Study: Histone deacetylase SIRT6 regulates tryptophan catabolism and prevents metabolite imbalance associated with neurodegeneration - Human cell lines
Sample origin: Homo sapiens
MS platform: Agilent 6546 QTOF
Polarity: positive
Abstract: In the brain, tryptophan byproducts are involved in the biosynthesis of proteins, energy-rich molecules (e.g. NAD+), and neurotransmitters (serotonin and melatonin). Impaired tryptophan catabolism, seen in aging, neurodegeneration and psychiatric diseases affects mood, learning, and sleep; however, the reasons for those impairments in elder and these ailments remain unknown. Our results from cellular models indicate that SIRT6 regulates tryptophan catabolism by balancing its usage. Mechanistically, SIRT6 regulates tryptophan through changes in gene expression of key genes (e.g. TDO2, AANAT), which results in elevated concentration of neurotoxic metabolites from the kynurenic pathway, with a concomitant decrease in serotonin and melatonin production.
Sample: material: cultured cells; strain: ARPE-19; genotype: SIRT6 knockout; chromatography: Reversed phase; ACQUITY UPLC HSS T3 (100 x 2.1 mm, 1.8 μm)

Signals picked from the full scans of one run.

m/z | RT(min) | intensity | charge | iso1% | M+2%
238.107 | 3.82 | 1.9e4 | - | - | -
408.233 | 3.82 | 1.8e4 | - | - | -
460.193 | 3.85 | 5.5e4 | - | - | -
209.128 | 3.85 | 4.8e4 | 1 | 16 | -
230.600 | 3.85 | 2.5e4 | - | - | -
384.114 | 3.87 | 1.5e5 | 1 | 23 | -
184.169 | 3.87 | 6.5e4 | - | - | -
197.128 | 3.87 | 5.0e4 | - | - | -
128.143 | 3.89 | 1.0e5 | 1 | 10 | -
174.149 | 3.89 | 8.7e4 | 1 | 12 | -
241.115 | 3.89 | 1.8e4 | - | - | -
186.019 | 3.91 | 1.5e5 | 1 | 7 | -
405.129 | 3.91 | 3.7e4 | - | - | -
164.037 | 3.93 | 1.1e5 | 1 | 7 | -
80.948 | 3.93 | 7.5e4 | - | - | -
132.076 | 3.93 | 4.4e4 | - | - | -
201.993 | 3.93 | 3.4e4 | - | - | -
218.138 | 3.95 | 4.6e4 | - | - | -
505.102 | 3.95 | 3.9e4 | 1 | 27 | -
424.164 | 3.95 | 2.5e4 | 2 | 51 | -
549.970 | 3.95 | 2.3e4 | - | - | -
274.164 | 3.95 | 2.0e4 | - | - | -
146.117 | 3.95 | 1.8e4 | - | - | -
573.947 | 3.97 | 5.6e4 | - | - | -
261.144 | 3.99 | 1.3e5 | 1 | 15 | -
101.059 | 3.99 | 3.6e4 | - | - | -
243.133 | 3.99 | 3.0e4 | - | - | -
96.921 | 3.99 | 2.3e4 | - | - | -
246.144 | 4.01 | 9.4e4 | 1 | 11 | -
247.128 | 4.03 | 1.0e5 | 1 | 15 | -
220.131 | 4.03 | 3.4e4 | - | - | -
82.945 | 4.03 | 2.5e4 | - | - | -
114.060 | 4.03 | 1.8e4 | - | - | -
449.223 | 4.05 | 8.1e4 | 1 | 24 | 7
171.062 | 4.05 | 6.0e4 | - | - | -
281.149 | 4.05 | 3.2e4 | 1 | 24 | -
243.074 | 4.05 | 3.0e4 | - | - | -
126.022 | 4.05 | 3.0e4 | - | - | -
260.160 | 4.08 | 8.0e4 | 1 | 16 | -
561.920 | 4.08 | 2.0e4 | - | - | -
436.137 | 4.08 | 1.8e4 | - | - | -
384.673 | 4.10 | 1.8e4 | 2 | 51 | -
296.135 | 4.10 | 1.7e4 | - | - | -
595.929 | 4.12 | 2.4e4 | - | - | -
499.675 | 4.14 | 8.2e4 | 2 | 45 | -
976.361 | 4.14 | 2.5e4 | 1 | 53 | 17
105.042 | 4.16 | 5.8e4 | - | - | -
268.152 | 4.16 | 2.0e4 | - | - | -
117.091 | 4.18 | 6.9e4 | - | - | -
135.101 | 4.18 | 6.9e4 | - | - | -
152.128 | 4.18 | 6.5e4 | - | - | -
173.057 | 4.18 | 4.3e4 | - | - | -
265.079 | 4.18 | 2.8e4 | - | - | -
127.050 | 4.18 | 2.3e4 | - | - | -
170.081 | 4.20 | 1.1e5 | 1 | 9 | -
176.074 | 4.20 | 5.5e4 | - | - | -
157.092 | 4.20 | 2.7e4 | - | - | -
292.102 | 4.22 | 1.4e5 | 1 | 14 | -
115.039 | 4.22 | 1.1e5 | 1 | 10 | -
578.302 | 4.22 | 9.2e4 | 1 | 31 | 7
740.354 | 4.22 | 7.2e4 | 1 | 38 | 10
454.154 | 4.22 | 6.6e4 | 1 | 20 | -
538.210 | 4.22 | 6.1e4 | 2 | 46 | -
133.049 | 4.22 | 3.0e4 | - | - | -
274.091 | 4.22 | 2.6e4 | - | - | -
535.204 | 4.22 | 2.1e4 | 2 | 56 | -
549.201 | 4.22 | 2.1e4 | 2 | 53 | -
155.031 | 4.22 | 1.9e4 | - | - | -
780.716 | 4.22 | 1.8e4 | 2 | 73 | -
246.126 | 4.24 | 9.4e4 | - | - | -
281.112 | 4.24 | 3.5e4 | 1 | 21 | -
332.217 | 4.24 | 2.6e4 | - | - | -
101.059 | 4.24 | 2.5e4 | - | - | -
196.096 | 4.28 | 1.1e5 | 1 | 14 | -
417.244 | 4.28 | 6.3e4 | 1 | 23 | -
553.206 | 4.31 | 1.4e5 | 2 | 57 | -
223.107 | 4.31 | 1.0e5 | 1 | 12 | -
564.196 | 4.31 | 5.9e4 | 2 | 49 | -
194.117 | 4.31 | 3.8e4 | - | - | -
354.077 | 4.31 | 2.6e4 | - | - | -
59.049 | 4.33 | 1.4e5 | 1 | 4 | -
135.101 | 4.33 | 1.2e5 | 1 | 7 | -
152.128 | 4.33 | 8.7e4 | - | - | -
117.091 | 4.33 | 7.8e4 | - | - | -
173.057 | 4.33 | 7.0e4 | 1 | 11 | 9
301.125 | 4.33 | 3.0e4 | 1 | 17 | -
225.120 | 4.33 | 2.7e4 | - | - | -
166.159 | 4.35 | 1.8e4 | - | - | -
291.069 | 4.37 | 3.8e4 | 1 | 17 | -
201.073 | 4.37 | 2.8e4 | - | - | -
285.051 | 4.37 | 2.6e4 | - | - | -
269.087 | 4.37 | 2.5e4 | - | - | -
245.059 | 4.37 | 1.8e4 | - | - | -
332.092 | 4.39 | 4.8e4 | 1 | 14 | -
100.112 | 4.39 | 2.8e4 | - | - | -
384.083 | 4.41 | 2.4e4 | - | - | -
211.105 | 4.41 | 1.7e4 | - | - | -
344.181 | 4.43 | 2.1e4 | 1 | 22 | -
274.164 | 4.45 | 6.6e4 | 1 | 15 | -
101.059 | 4.45 | 4.1e4 | - | - | -
334.155 | 4.45 | 2.1e4 | - | - | -
229.154 | 4.45 | 1.9e4 | - | - | -
231.170 | 4.47 | 1.6e5 | - | - | -
373.208 | 4.51 | 1.9e4 | 1 | 19 | -
606.918 | 4.53 | 1.5e5 | - | - | -
322.136 | 4.53 | 4.4e4 | 1 | 17 | -
187.094 | 4.53 | 3.6e4 | - | - | -
300.155 | 4.53 | 2.7e4 | 1 | 17 | -
628.900 | 4.53 | 2.5e4 | - | - | -
401.202 | 4.56 | 1.9e4 | 1 | 29 | -
208.133 | 4.58 | 1.0e5 | 1 | 15 | 4
304.150 | 4.62 | 1.8e4 | - | - | -
203.139 | 4.64 | 1.0e5 | 1 | 11 | -
269.110 | 4.66 | 3.0e4 | - | - | -
146.060 | 4.68 | 3.5e4 | - | - | -
172.956 | 4.68 | 2.6e4 | - | - | -
243.133 | 4.70 | 8.1e4 | 1 | 12 | -
283.126 | 4.70 | 3.6e4 | - | - | -
300.191 | 4.72 | 3.0e4 | 1 | 19 | -
165.075 | 4.72 | 1.9e4 | - | - | -
307.165 | 4.74 | 2.0e4 | - | - | -
187.057 | 4.74 | 1.9e4 | - | - | -
181.047 | 4.74 | 1.8e4 | - | - | -
234.079 | 4.76 | 1.2e5 | 1 | 11 | 6
436.228 | 4.76 | 4.2e4 | 1 | 19 | -
104.070 | 4.76 | 2.4e4 | - | - | -
238.107 | 4.79 | 3.2e4 | - | - | -
218.138 | 4.81 | 4.0e4 | 1 | 13 | -
302.195 | 4.85 | 4.0e4 | 1 | 19 | -
254.117 | 4.85 | 2.9e4 | 1 | 22 | -
146.027 | 4.87 | 5.0e4 | - | - | -
264.126 | 4.87 | 4.6e4 | 1 | 20 | -
453.110 | 4.87 | 1.9e4 | 1 | 31 | -
227.058 | 4.87 | 1.7e4 | - | - | -
332.181 | 4.91 | 6.6e4 | 1 | 21 | -
254.136 | 4.93 | 4.5e4 | 1 | 17 | -
115.039 | 4.93 | 4.0e4 | - | - | -
247.128 | 4.95 | 1.0e5 | 1 | 12 | -
578.922 | 4.97 | 3.5e4 | - | - | -
364.117 | 4.97 | 1.7e4 | - | - | -
203.139 | 5.04 | 2.1e4 | - | - | -
140.143 | 5.06 | 5.2e4 | 1 | 11 | -
144.138 | 5.08 | 8.0e4 | 1 | 11 | -
366.165 | 5.08 | 4.7e4 | 1 | 23 | -
301.976 | 5.08 | 3.7e4 | - | - | -
285.278 | 5.08 | 2.1e4 | - | - | -
293.991 | 5.10 | 2.7e4 | - | - | -
186.058 | 5.12 | 4.2e4 | 1 | 16 | -
174.022 | 5.12 | 2.4e4 | - | - | -
312.132 | 5.12 | 2.4e4 | 3 | 51 | -
146.117 | 5.14 | 6.7e4 | 1 | 10 | -
607.921 | 5.14 | 2.8e4 | - | - | -
122.096 | 5.18 | 5.1e4 | - | - | -
304.150 | 5.20 | 2.1e4 | - | - | -
153.052 | 5.22 | 2.6e4 | - | - | -
113.059 | 5.22 | 1.8e4 | - | - | -
256.175 | 5.24 | 1.2e5 | 1 | 12 | -
277.104 | 5.24 | 7.0e4 | 1 | 12 | -
234.079 | 5.24 | 4.5e4 | 1 | 12 | -
453.342 | 5.31 | 6.3e4 | 1 | 27 | -
348.248 | 5.31 | 2.6e4 | - | - | -
163.013 | 5.33 | 3.4e4 | - | - | -
203.139 | 5.33 | 2.9e4 | - | - | -
135.101 | 5.35 | 9.9e4 | 1 | 8 | -
115.075 | 5.37 | 3.1e4 | - | - | -
229.154 | 5.41 | 6.1e4 | 1 | 15 | -
320.123 | 5.43 | 3.1e4 | 1 | 30 | -
146.027 | 5.43 | 2.2e4 | - | - | -
247.128 | 5.45 | 4.4e4 | 1 | 14 | -
402.707 | 5.47 | 2.9e4 | 2 | 42 | -
300.191 | 5.47 | 2.1e4 | 1 | 18 | -
321.987 | 5.52 | 5.7e4 | - | - | -
152.107 | 5.52 | 3.2e4 | - | - | -
297.083 | 5.54 | 4.4e4 | 1 | 17 | 10
82.026 | 5.54 | 2.1e4 | - | - | -
280.960 | 5.58 | 4.8e4 | - | - | -
239.236 | 5.58 | 2.6e4 | - | - | -
365.586 | 5.60 | 2.5e4 | 2 | 36 | -
305.134 | 5.60 | 1.9e4 | - | - | -
301.473 | 5.62 | 1.1e5 | - | - | -
182.985 | 5.62 | 4.6e4 | - | - | -
146.117 | 5.64 | 8.2e4 | 1 | 8 | -
61.039 | 5.64 | 7.2e4 | - | - | -
318.165 | 5.64 | 2.0e4 | 1 | 18 | -
169.047 | 5.68 | 6.5e4 | - | - | -
129.054 | 5.68 | 5.0e4 | 1 | 17 | -
147.065 | 5.68 | 2.6e4 | - | - | -
127.039 | 5.70 | 3.8e4 | - | - | -
102.091 | 5.73 | 3.3e4 | - | - | -
73.532 | 5.75 | 7.8e4 | - | - | -
57.070 | 5.75 | 3.4e4 | - | - | -
275.109 | 5.77 | 9.8e4 | 1 | 13 | -
183.099 | 5.79 | 1.2e5 | 1 | 11 | -
202.086 | 5.79 | 6.6e4 | 1 | 16 | -
330.202 | 5.79 | 1.9e4 | 1 | 21 | -
309.663 | 5.81 | 1.5e5 | 2 | 33 | -
130.159 | 5.81 | 6.2e4 | 1 | 12 | -
143.106 | 5.81 | 4.6e4 | 1 | 11 | -
264.093 | 5.81 | 2.7e4 | 2 | 26 | -
618.318 | 5.81 | 1.9e4 | 1 | 31 | -
